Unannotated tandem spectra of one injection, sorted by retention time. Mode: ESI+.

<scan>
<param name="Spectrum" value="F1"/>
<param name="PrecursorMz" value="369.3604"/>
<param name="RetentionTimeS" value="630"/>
<productMz>67.0543 79.0531 81.0691 83.0854 91.0538 93.0682 95.0846 105.0690 107.0850 109.1002 119.0849 121.1009 123.1157 131.0840 133.1010 135.1155 145.1003 147.1154 149.1317 161.1316 175.1467 215.1775</productMz>
<relInt>16 18 45 17 29 36 59 62 29 65 53 33 22 16 51 47 15 100 24 82 26 16</relInt>
</scan>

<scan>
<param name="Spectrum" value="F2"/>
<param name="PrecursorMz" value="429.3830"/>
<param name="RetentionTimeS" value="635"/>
<productMz>136.0874 137.0944 149.0954 163.1096 164.0817 165.0899 166.0927 177.0894 191.1055 205.1229</productMz>
<relInt>6 6 6 8 22 100 12 11 12 16</relInt>
</scan>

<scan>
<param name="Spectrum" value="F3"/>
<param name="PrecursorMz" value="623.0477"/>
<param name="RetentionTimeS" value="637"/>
<productMz>269.9331 331.9550 371.9726 373.9668 393.9686 413.9746 415.9730 433.9846 455.9863 457.9841 475.9951 477.9881 478.9893 540.0068 541.0121 558.0169 559.0248</productMz>
<relInt>6 6 5 6 21 13 22 5 19 8 20 38 8 100 12 43 6</relInt>
</scan>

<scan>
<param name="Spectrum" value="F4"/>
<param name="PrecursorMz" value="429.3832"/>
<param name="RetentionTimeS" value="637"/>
<productMz>109.0673 121.0639 131.0873 137.0925 149.0942 164.0815 165.0883 166.0940 177.1266 205.1234 219.1349 247.1695 427.3066</productMz>
<relInt>5 5 5 7 10 29 100 15 4 10 4 5 7</relInt>
</scan>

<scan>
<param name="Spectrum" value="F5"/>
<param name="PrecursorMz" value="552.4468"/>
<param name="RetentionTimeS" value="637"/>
<productMz>107.0857 119.0846 123.0407 131.0853 133.1009 145.0983 155.0814 159.1116 183.1203 185.1251 195.1227 197.1267 201.1577 209.1304 211.1515 223.0610 225.1653 265.1487 279.1510 549.3821 550.6271 552.4386</productMz>
<relInt>7 12 7 9 5 6 5 4 6 5 7 8 5 5 8 5 4 4 7 5 100 6</relInt>
</scan>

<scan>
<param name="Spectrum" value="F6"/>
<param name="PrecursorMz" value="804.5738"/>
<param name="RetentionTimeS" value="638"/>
<productMz>86.0954 146.9799 184.0722 621.4857 622.4903 625.5221 745.4825 746.4861 749.5103</productMz>
<relInt>6 12 100 24 10 7 15 6 9</relInt>
</scan>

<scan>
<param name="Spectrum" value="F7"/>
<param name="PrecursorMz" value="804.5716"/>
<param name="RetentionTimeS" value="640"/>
<productMz>86.0961 146.9806 184.0723 621.4851 622.4940 625.5146 745.4810 746.4759 749.5104</productMz>
<relInt>7 10 100 26 6 5 23 8 8</relInt>
</scan>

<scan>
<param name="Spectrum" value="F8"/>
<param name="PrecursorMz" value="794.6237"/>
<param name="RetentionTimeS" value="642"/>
<productMz>71.0750 164.0070 184.0726 264.2660 337.1584 571.3712 654.5598 791.5482 792.4836 792.6188</productMz>
<relInt>5 8 100 5 6 5 7 6 6 5</relInt>
</scan>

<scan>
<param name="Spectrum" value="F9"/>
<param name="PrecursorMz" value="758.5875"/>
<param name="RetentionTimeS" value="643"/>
<productMz>125.0021 146.9793 181.0773 184.0721 263.2130 355.0698 371.0991 535.4348 623.5010 755.5285 755.6752</productMz>
<relInt>6 5 5 100 5 5 4 4 23 12 4</relInt>
</scan>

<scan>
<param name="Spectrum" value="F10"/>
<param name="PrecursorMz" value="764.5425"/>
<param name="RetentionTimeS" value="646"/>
<productMz>123.1123 129.0732 146.9775 164.0127 177.1118 184.0725 185.0792 313.2717 357.0630 509.3094 623.5040 624.5045 625.5191 627.5294 703.5267 762.5945</productMz>
<relInt>6 6 9 8 6 100 6 12 6 6 94 45 19 13 6 8</relInt>
</scan>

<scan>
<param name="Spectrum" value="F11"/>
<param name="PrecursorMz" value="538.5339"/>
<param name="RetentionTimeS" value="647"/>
<productMz>81.0699 107.9665 117.9576 181.0935 235.1306 237.1124 239.0864 252.2673 253.1037 264.2679 265.2699 279.1609 282.2755 283.2846 294.1418 333.1622 349.1662 351.1766 363.7899 377.2123 521.5150 535.2976</productMz>
<relInt>5 6 6 5 8 9 5 7 7 100 20 7 18 6 5 6 5 6 6 6 6 6</relInt>
</scan>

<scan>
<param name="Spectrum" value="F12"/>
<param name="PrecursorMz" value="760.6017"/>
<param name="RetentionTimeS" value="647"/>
<productMz>85.1040 86.0977 96.0884 131.0852 184.0729 237.1129 623.5024 624.4996 757.3560 758.5891</productMz>
<relInt>4 5 5 4 100 4 42 10 5 4</relInt>
</scan>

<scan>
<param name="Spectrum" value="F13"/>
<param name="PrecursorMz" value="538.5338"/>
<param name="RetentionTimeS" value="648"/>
<productMz>121.0632 123.0410 223.0930 252.2661 256.2651 264.2673 265.2691 266.2802 281.2893 282.2783 283.2844 536.2664 536.6113</productMz>
<relInt>4 7 6 10 6 100 24 4 5 24 6 4 5</relInt>
</scan>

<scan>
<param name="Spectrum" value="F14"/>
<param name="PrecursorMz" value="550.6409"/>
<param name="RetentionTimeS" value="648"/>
<productMz>123.0392 163.0739 240.9652 253.1416 365.1542 423.1938</productMz>
<relInt>100 47 47 62 43 51</relInt>
</scan>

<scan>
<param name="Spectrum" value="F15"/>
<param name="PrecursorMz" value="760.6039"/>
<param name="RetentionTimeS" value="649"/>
<productMz>123.0409 184.0713 185.0792 313.2704 337.1641 367.1735 385.1823 623.4991 624.5006 757.6221 758.5835</productMz>
<relInt>9 100 13 8 5 5 5 39 10 5 5</relInt>
</scan>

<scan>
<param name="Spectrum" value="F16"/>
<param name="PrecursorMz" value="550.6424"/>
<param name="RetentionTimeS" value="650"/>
<productMz>163.0754 223.0925 287.1328 309.1703 377.1635 435.2335 445.3451 459.2476 547.3469 547.3911</productMz>
<relInt>61 100 67 60 68 59 62 58 87 65</relInt>
</scan>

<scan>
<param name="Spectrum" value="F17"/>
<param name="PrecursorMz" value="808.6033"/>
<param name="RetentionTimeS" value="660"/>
<productMz>86.0961 146.9789 184.0723 185.0772 603.5327 621.4893 622.4827 623.4974 625.5151 626.5159 639.4988 745.4730 746.4839 747.4967 749.5041 804.5446 804.6345 805.5554 805.6388</productMz>
<relInt>6 15 100 6 8 12 14 6 11 5 7 12 16 4 13 14 4 13 4</relInt>
</scan>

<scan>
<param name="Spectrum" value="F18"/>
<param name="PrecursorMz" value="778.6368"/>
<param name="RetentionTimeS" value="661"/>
<productMz>184.0719 185.0780 226.9491 385.2770</productMz>
<relInt>100 8 4 5</relInt>
</scan>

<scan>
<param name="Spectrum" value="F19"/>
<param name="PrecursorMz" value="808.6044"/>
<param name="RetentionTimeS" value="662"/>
<productMz>71.0714 86.0954 146.9810 184.0719 185.0757 603.5299 621.4825 622.4883 625.5184 626.5035 639.5012 640.4951 745.4776 746.4851 747.4822 749.5060 750.5088 804.5556 804.6227 805.5519 805.6357 806.5535</productMz>
<relInt>5 8 25 100 10 5 25 15 18 5 22 6 10 12 5 16 9 15 5 12 4 9</relInt>
</scan>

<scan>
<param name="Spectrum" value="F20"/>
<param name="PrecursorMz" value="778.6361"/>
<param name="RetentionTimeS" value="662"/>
<productMz>184.0725 639.4935 640.4944</productMz>
<relInt>100 12 6</relInt>
</scan>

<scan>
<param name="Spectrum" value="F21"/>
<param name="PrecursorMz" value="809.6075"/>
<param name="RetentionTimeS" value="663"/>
<productMz>86.0959 146.9788 184.0717 185.0752 603.5347 622.4831 625.5170 626.5193 639.4998 640.4930 746.4772 747.4891 749.5097 750.5229 805.5594 805.6311 806.5431</productMz>
<relInt>7 7 100 9 5 5 13 6 19 7 7 6 13 7 7 6 8</relInt>
</scan>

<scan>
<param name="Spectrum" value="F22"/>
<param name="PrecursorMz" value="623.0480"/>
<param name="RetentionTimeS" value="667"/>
<productMz>90.9744 173.0137 179.0639 186.9571 323.1410 329.9577 331.9525 337.1620 393.9673 415.9691 455.9880 457.9849 475.9963 477.9855 540.0073 541.0125 558.0120 620.4150 621.3305 621.4402 621.4977</productMz>
<relInt>8 13 14 8 8 7 10 10 8 9 15 7 8 46 100 17 25 8 9 7 9</relInt>
</scan>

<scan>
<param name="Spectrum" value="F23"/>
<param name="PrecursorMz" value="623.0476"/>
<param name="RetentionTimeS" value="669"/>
<productMz>123.0429 221.1120 237.1036 289.9447 315.1895 317.1797 321.1270 324.1600 331.9489 353.9549 395.9637 413.9641 414.9629 415.9885 455.9859 475.9925 477.9883 540.0067 541.0103 558.0189 559.0120 621.3710</productMz>
<relInt>14 10 16 11 12 13 12 16 12 10 10 16 12 13 12 26 35 100 15 19 10 11</relInt>
</scan>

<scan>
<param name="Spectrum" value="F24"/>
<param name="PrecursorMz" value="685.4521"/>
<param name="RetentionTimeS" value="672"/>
<productMz>80.9453 123.0400 187.0242 219.0687 265.0996 669.5670</productMz>
<relInt>89 97 92 98 100 88</relInt>
</scan>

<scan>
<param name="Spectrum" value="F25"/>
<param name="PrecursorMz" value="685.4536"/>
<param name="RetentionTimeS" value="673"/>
<productMz>183.0615 184.0715 237.1075 265.1154 423.2003 625.4174 669.5357 683.4108 683.6012</productMz>
<relInt>51 81 48 69 45 52 47 53 100</relInt>
</scan>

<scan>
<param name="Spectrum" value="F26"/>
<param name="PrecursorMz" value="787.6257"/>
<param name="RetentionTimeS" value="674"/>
<productMz>122.0958 124.0859 184.0714 185.0761 197.0756 495.2612 551.3118 607.3882 645.4791 649.5214 663.4578 664.4588 743.4616 783.5736 784.5711 785.6528</productMz>
<relInt>18 43 100 4 4 4 4 11 6 5 8 5 5 8 4 4</relInt>
</scan>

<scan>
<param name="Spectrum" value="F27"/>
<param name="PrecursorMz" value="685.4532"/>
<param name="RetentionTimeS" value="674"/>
<productMz>685.4357</productMz>
<relInt>100</relInt>
</scan>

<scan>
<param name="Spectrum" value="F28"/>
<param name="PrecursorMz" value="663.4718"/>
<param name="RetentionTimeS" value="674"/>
<productMz>158.9593 244.1233 264.2594 439.2021 440.2027 495.2636 496.2682 551.3295 552.3307 553.3338 607.3882 608.3915</productMz>
<relInt>5 4 5 21 8 100 27 82 37 7 49 14</relInt>
</scan>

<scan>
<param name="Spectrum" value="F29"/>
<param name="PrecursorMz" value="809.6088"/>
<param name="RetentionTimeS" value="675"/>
<productMz>146.9805 148.9837 184.0716 235.1338 251.1181 291.0809 455.1993 622.4880 623.4893 625.5099 626.5150 627.5175 685.4345 686.4468 746.4808 749.5054 750.5009 750.5864 751.5117 805.5681 806.5706 807.6172</productMz>
<relInt>11 6 100 5 4 4 5 9 7 14 7 5 16 6 7 31 19 7 8 8 7 5</relInt>
</scan>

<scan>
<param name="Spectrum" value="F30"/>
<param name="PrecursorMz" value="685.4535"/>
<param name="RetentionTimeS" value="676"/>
<productMz>685.4354</productMz>
<relInt>100</relInt>
</scan>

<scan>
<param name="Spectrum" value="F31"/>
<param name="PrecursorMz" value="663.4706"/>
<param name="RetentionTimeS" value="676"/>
<productMz>439.2015 440.2084 495.2649 496.2712 497.2781 551.3272 552.3314 553.3336 607.3879 608.3940</productMz>
<relInt>21 9 100 31 7 84 31 7 50 17</relInt>
</scan>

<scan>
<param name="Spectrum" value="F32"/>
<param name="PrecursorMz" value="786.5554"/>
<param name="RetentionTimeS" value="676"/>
<productMz>122.0952 124.0859 125.0869 184.0717 185.0740 495.2668 551.3259 552.3334 607.3885 608.3919 663.4521 664.4561 665.4589</productMz>
<relInt>27 100 5 66 8 7 22 7 32 14 30 11 4</relInt>
</scan>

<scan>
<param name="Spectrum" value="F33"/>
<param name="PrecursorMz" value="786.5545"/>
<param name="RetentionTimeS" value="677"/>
<productMz>122.0951 124.0861 125.0876 184.0723 185.0756 495.2646 551.3275 552.3319 607.3923 608.3936 663.4567 664.4587 783.5737</productMz>
<relInt>35 100 8 96 6 9 26 11 36 16 27 20 4</relInt>
</scan>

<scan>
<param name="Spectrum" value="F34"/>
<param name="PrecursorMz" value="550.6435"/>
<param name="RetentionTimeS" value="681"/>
<productMz>80.9482 123.0381 193.0807 219.1000 237.1109 293.1349 341.0847 489.3267 547.3271</productMz>
<relInt>44 69 51 40 100 36 33 40 57</relInt>
</scan>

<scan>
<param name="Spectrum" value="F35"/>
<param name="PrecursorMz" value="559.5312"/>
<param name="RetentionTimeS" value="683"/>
<productMz>137.0562 177.0904 182.0885 255.1202 557.4464 557.5196</productMz>
<relInt>49 100 44 58 87 61</relInt>
</scan>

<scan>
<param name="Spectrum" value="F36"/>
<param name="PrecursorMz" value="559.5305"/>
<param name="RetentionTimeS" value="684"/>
<productMz>80.9447 107.9637 181.0827 184.0681 237.1109 275.1586 435.1957 485.2439</productMz>
<relInt>82 77 100 76 93 71 72 73</relInt>
</scan>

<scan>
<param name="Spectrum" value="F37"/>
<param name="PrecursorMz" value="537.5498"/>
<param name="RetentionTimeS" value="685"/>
<productMz>123.0405 281.2939 282.2772 283.2820 284.2887 299.3027 300.3069 535.2844</productMz>
<relInt>4 19 100 21 9 12 7 7</relInt>
</scan>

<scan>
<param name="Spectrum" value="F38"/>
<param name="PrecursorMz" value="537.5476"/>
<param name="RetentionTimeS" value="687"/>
<productMz>281.2914 282.2777 283.2812 299.3067 300.3060</productMz>
<relInt>19 100 21 15 6</relInt>
</scan>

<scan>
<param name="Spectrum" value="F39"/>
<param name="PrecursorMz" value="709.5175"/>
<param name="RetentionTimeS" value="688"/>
<productMz>237.1076 641.5110 642.5176 643.5210 707.1889</productMz>
<relInt>4 100 47 13 4</relInt>
</scan>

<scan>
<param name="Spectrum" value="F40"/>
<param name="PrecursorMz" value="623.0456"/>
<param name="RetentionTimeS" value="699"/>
<productMz>209.0715 226.9473 252.2676 264.2663 265.2688 269.9359 275.0344 277.1448 282.2790 306.1572 325.1308 331.9635 393.9880 455.9423 475.9928 478.0023 540.0016 540.9988 541.0345 558.0135 621.3045 621.4105</productMz>
<relInt>11 12 23 100 29 14 11 16 28 13 12 13 15 11 17 12 87 11 14 41 14 11</relInt>
</scan>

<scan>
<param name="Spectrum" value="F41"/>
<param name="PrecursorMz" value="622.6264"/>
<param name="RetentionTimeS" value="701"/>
<productMz>123.0421 158.9631 197.0762 217.1102 226.9460 236.2359 264.2662 265.2731 282.2786 339.9838 393.9696 395.9574 413.9622 475.9885 478.0022 539.9486 540.0018 541.0138 558.0013 559.0145 604.5894 605.6080</productMz>
<relInt>8 9 12 7 7 11 100 16 22 8 9 9 7 17 17 8 43 12 9 9 10 7</relInt>
</scan>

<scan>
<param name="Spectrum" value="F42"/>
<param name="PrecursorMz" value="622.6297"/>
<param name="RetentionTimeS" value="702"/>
<productMz>64.9751 226.9508 235.1243 236.2372 252.2683 254.2469 264.2664 265.2717 282.2788 283.2791 285.9564 415.9653 455.9796 457.9737 475.9972 477.9869 540.0047 541.0015 558.0172 560.0197 574.5977 619.4279</productMz>
<relInt>7 9 8 27 9 7 100 56 18 7 7 10 15 8 7 17 56 7 19 8 6 6</relInt>
</scan>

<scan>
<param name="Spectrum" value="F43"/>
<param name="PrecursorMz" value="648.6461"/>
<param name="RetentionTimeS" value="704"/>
<productMz>226.9530 237.1045 252.2697 264.2671 265.2675 280.2632 282.2788 283.2856 575.4292 579.9691 630.6053 632.6207 645.5927</productMz>
<relInt>4 8 9 100 26 4 9 6 6 4 4 4 14</relInt>
</scan>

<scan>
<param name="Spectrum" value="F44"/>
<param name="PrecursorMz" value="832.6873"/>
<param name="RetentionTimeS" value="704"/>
<productMz>184.0714 226.9510 313.1223 451.2009 647.4907 650.5235 771.5011 772.5079 830.5576</productMz>
<relInt>45 41 38 42 68 38 76 58 100</relInt>
</scan>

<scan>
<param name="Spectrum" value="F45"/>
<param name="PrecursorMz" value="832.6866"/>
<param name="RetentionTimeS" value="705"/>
<productMz>184.0695 209.0719 226.9481 231.0887 647.5035 648.5029 650.5221 651.5206 771.4875 772.5124 773.5023 830.5645</productMz>
<relInt>22 15 24 17 52 25 20 18 53 22 17 100</relInt>
</scan>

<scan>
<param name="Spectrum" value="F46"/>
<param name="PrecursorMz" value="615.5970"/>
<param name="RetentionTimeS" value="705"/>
<productMz>158.9635 197.0796 237.1072 295.0797 613.3169 613.5215 613.5679</productMz>
<relInt>71 56 100 55 60 57 58</relInt>
</scan>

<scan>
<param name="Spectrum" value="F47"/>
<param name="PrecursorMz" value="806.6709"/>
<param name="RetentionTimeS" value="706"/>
<productMz>86.0946 146.9819 184.0717 185.0695 264.2680 599.5102 603.5441 621.4841 622.4886 626.5299 671.6233 672.6327 673.6272 745.4785 746.4677 749.5067 750.5616 804.5530</productMz>
<relInt>22 55 100 28 27 18 19 72 63 15 13 14 15 63 26 41 14 83</relInt>
</scan>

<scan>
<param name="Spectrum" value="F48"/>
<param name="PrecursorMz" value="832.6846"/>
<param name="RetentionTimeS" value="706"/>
<productMz>184.0750 197.0874 256.0578 337.1652 441.2291 626.5389 647.5040 648.4949 766.4761 771.4844 772.5014 773.5031 776.6050 830.5663</productMz>
<relInt>45 25 23 24 27 33 32 23 27 91 33 35 29 100</relInt>
</scan>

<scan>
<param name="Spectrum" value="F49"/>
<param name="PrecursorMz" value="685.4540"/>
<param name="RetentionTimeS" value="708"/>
<productMz>123.0408 216.9311 239.0847 251.1290 279.1528 351.1730 437.1916</productMz>
<relInt>100 70 61 85 58 91 67</relInt>
</scan>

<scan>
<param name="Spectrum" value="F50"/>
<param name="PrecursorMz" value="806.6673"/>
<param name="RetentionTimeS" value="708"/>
<productMz>146.9818 184.0724 185.0773 237.1022 264.2707 313.2726 441.2194 489.2330 599.5003 603.5400 621.4836 622.4895 623.4926 625.5137 626.5215 670.6205 672.6415 745.4879 746.4808 749.5024 750.5133 804.5505</productMz>
<relInt>35 100 19 15 13 25 13 13 18 14 76 19 22 32 13 18 19 41 29 54 15 89</relInt>
</scan>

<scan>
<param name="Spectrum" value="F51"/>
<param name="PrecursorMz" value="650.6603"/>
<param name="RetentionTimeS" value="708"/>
<productMz>64.9795 148.9827 252.2632 262.2523 264.2657 265.2648 280.2584 282.2793 351.2091 368.3847 630.6262 647.4385 648.4131</productMz>
<relInt>6 6 12 37 100 12 9 11 6 6 7 10 7</relInt>
</scan>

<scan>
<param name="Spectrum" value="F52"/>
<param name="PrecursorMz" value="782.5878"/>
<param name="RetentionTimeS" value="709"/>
<productMz>122.1005 125.0015 146.9800 177.0846 181.0816 184.0719 193.0773 264.2689 321.1779 453.2134 597.4875 604.6023 766.6490 780.5453</productMz>
<relInt>9 6 7 6 5 100 5 9 5 5 6 15 8 11</relInt>
</scan>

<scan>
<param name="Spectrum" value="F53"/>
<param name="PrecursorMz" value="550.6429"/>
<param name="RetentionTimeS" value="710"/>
<productMz>64.9760 179.0646 279.1506</productMz>
<relInt>100 89 89</relInt>
</scan>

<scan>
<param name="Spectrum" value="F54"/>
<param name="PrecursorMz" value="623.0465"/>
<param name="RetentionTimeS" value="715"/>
<productMz>163.0694 226.9520 251.1260 252.0883 274.9301 352.1903 353.9561 373.9669 393.9727 455.9810 540.0027 558.0121</productMz>
<relInt>12 18 11 10 9 12 11 11 22 10 100 23</relInt>
</scan>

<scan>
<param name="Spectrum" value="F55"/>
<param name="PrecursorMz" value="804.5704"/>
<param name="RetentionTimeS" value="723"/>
<productMz>86.0952 146.9802 184.0715 226.9480 313.2772 599.4995 603.5456 621.4812 622.4882 623.4985 625.5128 626.5134 745.4788 746.4805 749.5057 750.5079</productMz>
<relInt>9 31 100 5 8 5 6 44 25 9 14 4 32 15 17 7</relInt>
</scan>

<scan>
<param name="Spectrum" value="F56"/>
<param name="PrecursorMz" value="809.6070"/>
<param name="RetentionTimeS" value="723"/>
<productMz>146.9800 184.0722 185.0756 622.4916 625.5137 626.5160 746.4801 747.4833 749.5072 750.5190 805.5698</productMz>
<relInt>12 100 10 6 9 6 4 4 12 6 4</relInt>
</scan>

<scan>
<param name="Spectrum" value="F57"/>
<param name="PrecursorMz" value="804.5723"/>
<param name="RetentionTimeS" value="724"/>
<productMz>86.0951 146.9800 184.0722 185.0751 599.5048 621.4857 622.4909 623.4959 625.5164 745.4771 746.4814 749.5074 750.5134</productMz>
<relInt>6 24 100 7 10 37 15 5 9 27 16 13 5</relInt>
</scan>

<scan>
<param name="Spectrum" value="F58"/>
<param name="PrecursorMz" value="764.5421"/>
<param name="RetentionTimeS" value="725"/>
<productMz>164.0077 184.0722 185.0749 216.9206 226.9547 313.2681 341.2995 385.2697 603.5413 604.5306 623.5045 624.5040 625.5087 627.5252 719.4672 723.4874 762.5165</productMz>
<relInt>13 65 7 8 8 6 7 5 7 5 100 38 23 13 5 5 5</relInt>
</scan>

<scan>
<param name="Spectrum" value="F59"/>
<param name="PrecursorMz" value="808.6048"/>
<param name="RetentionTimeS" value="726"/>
<productMz>86.0958 146.9810 184.0716 185.0745 621.4852 622.4861 625.5140 745.4759 746.4862 749.5077 804.5521 805.5541</productMz>
<relInt>5 8 100 4 7 5 6 6 5 6 8 6</relInt>
</scan>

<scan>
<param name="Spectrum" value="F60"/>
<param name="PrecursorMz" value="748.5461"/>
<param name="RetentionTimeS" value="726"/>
<productMz>109.1006 119.0811 133.1010 164.0074 184.0720 200.9505 216.9254 226.9491 279.2666 359.2579 360.2621 361.2708 364.2483 385.2687 389.3021 390.2796 462.2030 603.5363 604.5380 605.5444 607.5073 702.4540</productMz>
<relInt>7 10 7 8 72 9 8 7 8 92 28 11 7 9 37 19 7 51 100 31 21 16</relInt>
</scan>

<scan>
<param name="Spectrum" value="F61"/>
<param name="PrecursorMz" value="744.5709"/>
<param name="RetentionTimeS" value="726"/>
<productMz>83.0846 120.9641 121.0974 131.0806 135.1163 164.0069 184.0716 216.9173 265.2533 359.2545 360.2631 361.2710 390.2743 599.5020 600.5067 603.4749 603.5356 604.5385 605.5436 701.4552 702.4612</productMz>
<relInt>4 6 5 4 5 10 45 5 5 26 8 5 7 5 7 9 100 39 13 17 5</relInt>
</scan>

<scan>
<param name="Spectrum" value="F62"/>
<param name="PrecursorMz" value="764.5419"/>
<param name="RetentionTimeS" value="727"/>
<productMz>93.0693 120.9640 164.0073 184.0726 185.0736 186.0753 226.9506 341.3050 603.5332 621.4905 623.5011 624.5084 625.5132 626.5162 627.5337 628.5363 723.4899 761.5911 762.5089 764.5337</productMz>
<relInt>6 10 32 100 11 7 10 7 6 5 97 49 24 9 14 8 14 5 9 5</relInt>
</scan>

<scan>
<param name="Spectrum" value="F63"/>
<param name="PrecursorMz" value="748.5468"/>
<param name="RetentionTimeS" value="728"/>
<productMz>95.0845 97.0992 146.9786 147.1185 164.0061 184.0709 185.0730 197.1208 200.9508 216.9210 226.9514 359.2564 360.2678 361.2730 389.3021 390.2745 544.2380 603.5344 604.5387 605.5361 607.5038 695.4681</productMz>
<relInt>10 8 7 6 6 100 5 6 8 10 7 32 7 14 21 10 6 29 39 20 16 7</relInt>
</scan>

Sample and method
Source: Homo sapiens
MS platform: maXis
Clinical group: inflammatory bowel disease
Material: blood serum
Study: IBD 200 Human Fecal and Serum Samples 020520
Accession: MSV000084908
